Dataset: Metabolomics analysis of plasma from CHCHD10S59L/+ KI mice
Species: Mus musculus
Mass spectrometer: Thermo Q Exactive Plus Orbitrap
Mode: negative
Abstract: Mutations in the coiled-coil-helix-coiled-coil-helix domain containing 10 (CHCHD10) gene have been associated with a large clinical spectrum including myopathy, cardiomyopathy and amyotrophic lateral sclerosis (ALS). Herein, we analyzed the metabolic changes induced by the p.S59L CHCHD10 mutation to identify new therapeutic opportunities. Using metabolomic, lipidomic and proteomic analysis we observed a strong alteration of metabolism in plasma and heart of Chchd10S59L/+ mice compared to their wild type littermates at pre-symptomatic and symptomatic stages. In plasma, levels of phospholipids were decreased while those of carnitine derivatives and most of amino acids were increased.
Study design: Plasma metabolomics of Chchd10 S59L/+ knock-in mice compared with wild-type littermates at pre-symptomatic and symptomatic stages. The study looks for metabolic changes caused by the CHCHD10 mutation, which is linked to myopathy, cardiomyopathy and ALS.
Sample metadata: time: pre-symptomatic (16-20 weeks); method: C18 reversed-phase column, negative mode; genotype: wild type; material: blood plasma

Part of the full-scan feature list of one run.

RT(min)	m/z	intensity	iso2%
10.99	594.306	1.3e5	-
11.03	321.133	2.3e5	-
11.03	257.176	2.2e5	-
11.03	191.107	1.8e5	-
11.03	117.918	6.8e5	-
11.03	209.154	4.1e5	-
11.03	273.135	1.7e5	-
11.03	146.960	5.9e5	-
11.04	391.136	1.8e5	-
11.04	273.208	1.5e5	-
11.04	323.148	7.5e5	-
11.04	272.187	3.2e5	-
11.04	304.213	2.8e5	-
11.04	273.171	1.3e5	-
11.05	345.229	6.7e5	-
11.05	90.932	3.6e5	-
11.05	251.127	2.1e5	-
11.05	367.211	1.6e5	-
11.05	278.107	1.4e5	-
11.05	290.198	1.4e5	-
11.05	146.960	5.4e5	-
11.05	262.145	1.9e5	-
11.05	367.261	1.7e5	-
11.06	119.034	4.1e5	-
11.06	395.256	2.2e5	-
11.07	290.029	1.6e5	-
11.07	628.348	1.3e5	-
11.08	261.026	2.8e5	-
11.09	299.187	2.3e5	-
11.09	269.140	1.4e5	-
11.09	117.918	7.3e5	-
11.09	431.229	5.9e5	-
11.09	367.224	3.0e5	-
11.10	210.150	2.8e5	-
11.10	399.203	1.8e5	-
11.10	612.317	2.9e5	-
11.10	453.212	1.3e5	-
11.11	324.219	8.1e5	-
11.11	102.956	6.8e5	-
11.11	119.034	4.5e5	-
11.11	255.161	2.7e5	-
11.12	117.918	6.9e5	-
11.12	592.290	1.3e5	-
11.13	411.076	1.2e5	-
11.13	117.918	7.0e5	-
11.13	146.938	3.4e5	-
11.14	173.118	6.7e5	-
11.14	367.261	2.3e5	-
11.14	409.272	2.2e5	-
11.14	225.113	2.0e5	-
11.15	327.182	3.8e5	-
11.15	285.171	2.6e5	-
11.15	241.106	1.3e5	-
11.15	387.102	3.8e5	-
11.15	191.107	2.8e5	-
11.16	313.098	3.2e5	-
11.16	357.204	2.3e5	-
11.16	381.085	2.2e5	-
11.16	395.206	2.0e5	-
11.16	554.382	1.4e5	-
11.17	327.218	7.3e5	-
11.17	323.148	6.6e5	-
11.17	214.145	3.9e5	-
11.17	455.089	1.6e5	-
11.17	145.050	5.6e5	-
11.17	391.136	2.3e5	-
11.17	171.102	1.4e5	-
11.17	640.328	1.3e5	-
11.18	327.229	1.9e5	-
11.18	397.221	5.5e5	-
11.18	522.356	5.2e5	-
11.18	287.187	2.7e5	-
11.18	239.129	2.1e5	-
11.18	465.209	2.0e5	-
11.18	608.302	1.7e5	50
11.19	199.043	5.3e5	-
11.19	512.371	1.8e5	-
11.19	270.208	2.3e5	-
11.20	253.145	2.8e5	-
11.21	187.133	5.8e5	-
11.21	255.122	2.0e5	-
11.21	241.054	1.3e5	-
11.21	342.229	1.6e5	-
11.22	84.989	2.7e5	-
11.22	331.192	1.6e5	-
11.22	483.218	2.3e5	-
11.22	258.172	1.4e5	-
11.23	117.918	8.2e5	-
11.23	329.177	2.0e5	-
11.23	257.176	1.4e5	-
11.24	197.118	1.4e5	-
11.25	333.169	3.9e5	-
11.25	372.240	2.5e5	-
11.25	317.197	1.6e5	-
11.26	213.149	7.0e5	-
11.26	259.192	5.4e5	-
11.26	488.239	2.9e5	-
11.26	241.145	2.2e5	-
11.26	353.198	1.8e5	-
11.26	117.918	8.2e5	-
11.26	114.933	6.2e5	-
11.26	119.034	4.4e5	-
11.26	211.134	4.0e5	-
11.26	393.240	2.3e5	-
11.26	326.904	2.0e5	-
11.26	285.171	2.0e5	-
11.27	387.203	1.4e5	-
11.27	358.261	2.9e5	-
11.27	185.118	1.6e5	-
11.27	323.187	1.3e5	-
11.28	102.956	6.5e5	-
11.28	354.229	2.0e5	-
11.28	283.153	8.0e5	-
11.29	289.203	4.0e5	-
11.29	351.141	3.0e5	-
11.29	237.150	2.6e5	-
11.29	256.192	8.7e5	-
11.29	227.129	6.8e5	-
11.29	324.180	1.2e5	-
11.30	270.172	2.2e5	-
11.30	199.134	1.4e5	-
11.30	443.157	1.3e5	-
11.30	662.294	2.2e5	-
11.31	114.933	5.8e5	-
11.31	307.117	8.9e5	-
11.31	375.104	2.4e5	-
11.32	118.926	3.9e5	-
11.32	154.063	1.3e5	-
11.32	146.960	5.6e5	-
11.33	190.928	5.2e5	-
11.33	111.019	2.5e5	-
11.33	228.160	3.8e5	-
11.34	75.007	5.5e5	-
11.34	155.143	1.6e5	-
11.34	258.916	1.4e5	-
11.34	241.156	1.2e5	-
11.35	313.203	1.7e5	-
11.35	473.139	4.3e5	-
11.35	399.134	2.5e5	-
11.36	467.122	1.6e5	-
11.36	541.126	1.4e5	-
11.36	535.110	1.3e5	-
11.36	374.255	1.9e5	-
11.36	497.139	7.3e5	-
11.36	423.135	5.8e5	-
11.36	559.110	2.4e5	-
11.36	376.099	1.8e5	-
11.37	587.360	3.6e5	-
11.37	609.342	2.7e5	-
11.37	329.153	2.4e5	-
11.37	393.102	4.2e5	-
11.37	491.122	4.0e5	-
11.37	341.198	3.3e5	-
11.37	438.099	1.6e5	-
11.37	433.094	1.5e5	-
11.37	343.213	1.5e5	-
11.37	316.156	1.4e5	-
11.37	419.123	1.3e5	-
11.38	351.135	3.4e5	-
11.38	309.171	3.2e5	-
11.38	259.192	9.4e5	-
11.38	117.918	7.6e5	-
11.38	327.180	1.7e5	-
11.39	114.933	6.0e5	-
11.39	565.127	2.9e5	-
11.39	399.202	1.6e5	-
11.39	633.115	1.4e5	-
11.39	287.151	1.4e5	-
11.39	359.208	2.1e5	-
11.40	296.187	1.6e5	-
11.40	179.107	1.4e5	-
11.41	117.918	7.0e5	-
11.41	344.245	4.2e5	-
11.41	323.223	3.9e5	-
11.41	329.245	2.2e5	-
11.41	411.287	1.7e5	-
11.41	283.192	1.4e5	-
11.42	340.213	2.0e5	-
11.42	285.165	1.7e5	-
11.42	665.313	1.3e5	-
11.43	292.154	2.6e5	-
11.44	211.134	2.6e5	-
11.44	357.248	1.7e5	-
11.44	269.176	1.4e5	-
11.44	117.918	8.1e5	-
11.44	662.294	4.9e5	-
11.44	664.310	3.7e5	-
11.44	732.296	1.3e5	-
11.45	331.214	2.2e5	-
11.45	730.281	1.9e5	-
11.45	287.187	1.3e5	-
11.45	115.932	1.4e5	-
11.46	230.986	2.3e5	-
11.46	267.161	4.8e5	-
11.46	335.148	1.3e5	-
11.47	342.229	2.5e5	-
11.47	103.919	2.4e5	-
11.47	146.960	5.7e5	-
11.48	537.093	1.3e5	-
11.48	401.117	4.7e5	-
11.48	327.113	4.0e5	-
11.48	395.100	2.5e5	-
11.48	469.105	2.3e5	-
11.48	225.150	2.1e5	-
11.48	463.089	1.5e5	-
11.49	115.907	1.4e5	-
11.49	117.918	7.4e5	-
11.49	347.185	3.7e5	-
11.50	284.224	2.4e5	-
11.50	415.173	1.3e5	-
11.52	100.932	3.2e5	-
11.53	255.160	7.6e5	-
11.53	277.143	2.1e5	-
11.53	242.082	1.5e5	-
11.53	326.234	1.4e5	-
11.53	309.208	2.2e5	-
11.53	295.154	1.8e5	-
11.54	394.891	2.2e5	-
11.54	399.203	3.8e5	-
11.55	431.229	1.6e5	-
11.56	119.034	3.6e5	-
11.56	305.180	1.3e5	-
11.56	228.160	2.8e5	-
11.57	187.133	7.0e5	-
11.57	114.933	6.1e5	-
11.57	273.208	4.8e5	-
11.57	255.122	1.5e5	-
11.58	227.165	8.7e5	-
11.58	117.918	7.5e5	-
11.59	356.245	7.4e5	-
11.59	303.218	2.3e5	-
11.59	157.086	1.8e5	-
11.59	316.185	1.5e5	-
11.60	201.149	4.3e5	-
11.60	338.196	3.0e5	-
11.60	343.250	1.7e5	-
11.60	229.181	8.1e5	-
11.60	337.164	2.2e5	-
11.61	475.269	4.4e5	-
11.61	407.281	3.8e5	-
11.61	297.169	1.6e5	-
11.61	543.256	1.4e5	-
11.61	354.229	3.2e5	-
11.63	419.167	1.5e5	-
11.64	146.960	6.1e5	-
11.64	351.180	5.6e5	-
11.64	117.918	8.0e5	-
11.64	451.271	5.2e5	-
11.64	327.218	4.3e5	-
11.64	387.240	1.2e5	-
11.65	425.303	3.8e5	-
11.65	311.223	3.0e5	-
11.65	492.355	1.5e5	-
11.65	420.251	1.4e5	-
11.65	385.235	1.7e5	-
11.66	307.192	2.8e5	-
11.66	208.098	1.7e5	-
11.66	145.050	4.4e5	-
11.66	245.176	1.8e5	-
11.66	473.328	2.6e5	-
11.67	329.234	2.6e5	-
11.67	213.149	2.0e5	-
11.68	117.918	8.0e5	-
11.68	114.933	5.8e5	-
11.69	254.177	2.0e5	-
11.69	373.185	1.9e5	-
11.69	115.907	1.6e5	-
11.69	112.972	1.4e5	-
11.70	273.208	7.0e5	-
11.70	333.136	1.4e5	-
11.70	241.145	3.2e5	-
11.71	301.166	1.5e5	-
11.71	316.250	8.5e5	-
11.71	341.196	1.9e5	-
11.71	193.087	2.1e5	-
11.72	501.323	1.7e5	-
11.72	286.052	1.5e5	-
11.72	257.049	3.4e5	-
11.72	251.165	1.4e5	-
11.73	313.203	1.7e5	-
11.74	342.229	1.3e5	-
11.74	283.192	1.5e5	-
11.74	499.172	1.3e5	-
11.75	425.303	4.8e5	-
11.75	351.179	4.3e5	-
11.75	114.989	1.9e5	-
11.75	419.167	1.6e5	-
11.75	345.229	1.4e5	-
11.75	554.311	1.3e5	-
11.75	315.218	2.0e5	-
11.76	256.192	1.5e5	-
11.76	117.918	8.1e5	-
11.76	339.218	4.2e5	-
11.76	827.004	1.3e5	-
11.78	433.182	1.6e5	-
11.78	298.239	1.4e5	-
11.78	347.146	5.7e5	-
11.78	365.195	5.1e5	-
11.78	117.924	2.9e5	-
11.78	415.133	2.1e5	-
11.78	341.129	1.4e5	-
11.78	341.161	1.3e5	-
11.78	429.250	1.3e5	-
11.79	269.176	2.5e5	-
11.79	455.275	4.0e5	13
11.80	523.262	2.1e5	-
11.81	360.276	3.9e5	-
11.83	90.932	3.7e5	-
11.84	119.034	3.6e5	-
11.85	117.918	7.8e5	-
11.86	601.324	1.6e5	-
11.87	358.261	6.6e5	-
11.88	253.181	1.6e5	-
11.88	117.918	8.4e5	-
11.88	279.160	4.2e5	-
11.88	370.261	1.3e5	-
11.89	355.211	7.0e5	-
11.89	377.195	2.1e5	-
11.89	241.181	7.9e5	-
11.89	423.199	2.5e5	-
11.89	284.224	1.7e5	-
11.91	433.183	6.0e5	-
11.91	311.185	5.7e5	-
11.91	646.299	2.3e5	-
11.91	427.166	1.6e5	-
11.92	501.170	2.9e5	-
11.92	379.172	2.1e5	-
11.92	495.153	1.6e5	-
11.92	555.331	3.3e5	-
11.92	623.319	1.4e5	-
11.93	487.344	7.0e5	7
11.93	75.007	4.1e5	-
11.93	145.050	4.1e5	-
11.93	533.349	4.0e5	8
11.93	101.023	2.9e5	-
11.93	349.239	1.3e5	-
11.94	648.315	2.7e5	-
11.95	215.165	8.3e5	-
11.95	283.153	1.7e5	-
11.96	360.276	5.5e5	-
11.96	201.149	4.7e5	-
11.96	145.050	4.1e5	-
11.97	358.261	8.2e5	-
11.97	146.960	6.1e5	-
11.97	301.239	3.3e5	-
11.98	387.240	1.3e5	-
11.98	117.918	8.1e5	-
11.98	353.234	2.5e5	-
11.98	270.208	1.8e5	-
11.98	114.989	1.6e5	-
11.99	250.112	1.8e5	-
12.00	347.148	2.0e5	-
12.00	315.182	2.0e5	-
12.00	327.218	5.8e5	-
12.01	279.160	2.0e5	-
12.01	485.328	1.5e5	-
12.01	447.199	3.0e5	-
12.01	515.186	1.7e5	-
12.01	459.126	1.7e5	-
12.02	355.211	8.2e5	-
12.02	391.138	3.4e5	-
12.02	423.199	3.2e5	-
12.02	491.186	1.5e5	-
12.02	445.183	1.9e5	-
12.03	359.208	1.8e5	-
12.03	377.195	5.4e5	-
12.04	227.165	2.8e5	-
12.04	359.245	2.3e5	-
12.04	224.056	1.4e5	-
12.05	285.208	2.7e5	-
12.06	304.192	1.4e5	-
12.07	117.918	8.4e5	-
12.07	283.192	4.7e5	-
12.08	313.239	4.3e5	-
12.08	429.149	1.6e5	-
12.09	361.161	3.8e5	-
12.09	384.276	2.1e5	-
12.10	280.984	1.6e5	-
12.10	367.192	2.0e5	-
12.10	340.250	1.3e5	-
12.11	294.177	1.6e5	-
12.11	117.918	8.6e5	-
12.11	298.157	2.3e5	-
12.11	255.070	1.8e5	-
12.12	441.316	2.7e5	-
12.12	114.989	1.9e5	-
12.12	115.932	1.9e5	-
12.12	112.997	1.6e5	-
12.13	344.980	1.4e5	-
12.13	117.918	7.6e5	-
12.13	345.133	2.9e5	-
12.14	285.182	1.2e5	-
12.15	341.234	1.3e5	-
12.16	407.281	1.7e5	-
12.16	229.144	2.4e5	-
12.16	365.195	1.2e5	-
12.17	343.213	4.5e5	-
12.17	117.918	8.8e5	-
12.17	221.155	2.6e5	-
12.18	383.242	4.6e5	-
